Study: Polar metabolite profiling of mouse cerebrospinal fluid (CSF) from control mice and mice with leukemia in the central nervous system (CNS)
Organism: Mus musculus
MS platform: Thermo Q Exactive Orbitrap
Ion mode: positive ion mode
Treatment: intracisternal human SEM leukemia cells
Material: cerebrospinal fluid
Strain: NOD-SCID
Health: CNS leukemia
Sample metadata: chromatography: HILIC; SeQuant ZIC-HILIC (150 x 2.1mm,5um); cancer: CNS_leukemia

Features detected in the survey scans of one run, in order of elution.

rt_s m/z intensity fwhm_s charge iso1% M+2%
737 386.091 1.3e5 11 - - -
739 116.070 6.4e5 18 - - -
739 133.097 5.0e5 18 - - -
739 368.081 4.5e5 26 - - -
739 189.134 4.2e5 19 - - -
739 350.070 3.3e5 16 - - -
739 474.099 2.0e5 11 - - -
739 115.086 1.9e5 18 - - -
739 142.122 1.8e5 334 - - -
739 148.087 1.6e5 82 - - -
739 627.198 1.4e5 8 - - -
741 204.105 2.2e5 61 - - -
741 185.164 2.1e5 340 - - -
742 182.165 7.7e5 450 - - -
742 116.126 3.7e5 351 - - -
742 257.112 2.4e5 148 - - -
742 136.062 2.0e5 15 - - -
742 286.139 1.9e5 55 - - -
742 152.082 1.4e5 219 - - -
742 97.076 1.3e5 191 - - -
744 141.138 1.5e6 483 - - -
744 269.061 1.1e6 13 - - -
744 180.044 2.6e5 21 - - -
744 160.152 1.6e5 308 - - -
744 112.058 1.3e5 181 - - -
746 139.018 1.2e6 23 - - -
746 409.144 1.0e6 15 1 17 -
746 210.196 4.2e5 383 - - -
746 285.038 4.2e5 11 - - -
746 363.065 3.0e5 15 - - -
746 428.081 1.6e5 31 - - -
746 326.064 1.4e5 6 - - -
747 364.086 2.4e6 15 1 14 -
747 386.068 7.7e5 15 - - -
747 212.212 5.1e5 448 - - -
747 206.065 4.9e5 13 - - -
747 97.991 4.3e5 24 - - -
747 443.059 3.4e5 10 - - -
747 427.082 2.7e5 13 - - -
747 331.076 2.5e5 15 - - -
747 235.053 1.3e5 44 - - -
749 149.064 1.3e5 74 - - -
750 348.091 3.8e5 15 - - -
750 375.102 1.9e5 18 - - -
750 210.087 1.3e5 123 - - -
750 74.079 1.3e5 92 - - -
752 456.121 7.5e5 13 - - -
752 284.059 1.8e5 95 - - -
752 384.076 1.7e5 37 - - -
754 434.139 2.4e6 13 1 19 -
754 479.197 2.0e6 13 1 25 -
754 184.180 1.9e6 474 - - -
754 208.045 1.4e6 15 - - -
754 492.192 1.4e5 6 - - -
755 301.066 3.8e5 13 - - -
755 451.166 3.7e5 13 - - -
755 136.062 2.1e5 18 - - -
755 131.081 2.0e5 61 - - -
755 164.055 1.4e5 37 - - -
755 169.170 1.2e5 144 - - -
757 156.149 3.7e5 340 - - -
757 321.128 2.5e5 61 - - -
758 266.113 3.3e5 65 - - -
758 354.102 3.3e5 18 - - -
758 379.043 2.1e5 15 - - -
760 309.044 3.2e5 13 - - -
760 331.026 1.7e5 11 - - -
760 89.079 1.4e5 305 - - -
762 332.060 2.4e5 18 - - -
762 462.086 1.3e5 55 - - -
763 463.070 1.4e5 19 - - -
765 132.076 2.4e6 6 - - -
765 231.097 1.4e6 6 - - -
765 249.107 1.3e6 6 - - -
765 173.092 1.1e6 45 - - -
765 247.092 5.6e5 8 - - -
765 219.097 5.4e5 13 - - -
765 480.097 4.3e5 19 - - -
765 233.112 2.7e5 28 - - -
765 289.138 2.1e5 32 - - -
765 229.081 2.0e5 16 - - -
765 217.081 1.8e5 21 - - -
765 187.107 1.6e5 19 - - -
765 157.097 1.6e5 42 - - -
765 213.123 1.4e5 198 - - -
765 221.111 1.4e5 63 - - -
765 194.092 1.4e5 217 - - -
765 279.118 1.3e5 37 - - -
765 267.117 1.3e5 34 - - -
766 74.098 3.2e5 44 - - -
766 106.086 1.3e5 282 - - -
771 74.094 2.9e5 97 - - -
771 140.082 1.3e5 164 - - -
773 361.037 1.9e5 15 - - -
773 118.122 1.7e5 343 - - -
775 339.055 6.8e5 13 - - -
775 364.123 1.9e5 21 - - -
776 147.076 1.3e6 29 - - -
776 384.112 7.3e5 13 1 13 -
776 228.105 1.8e5 118 - - -
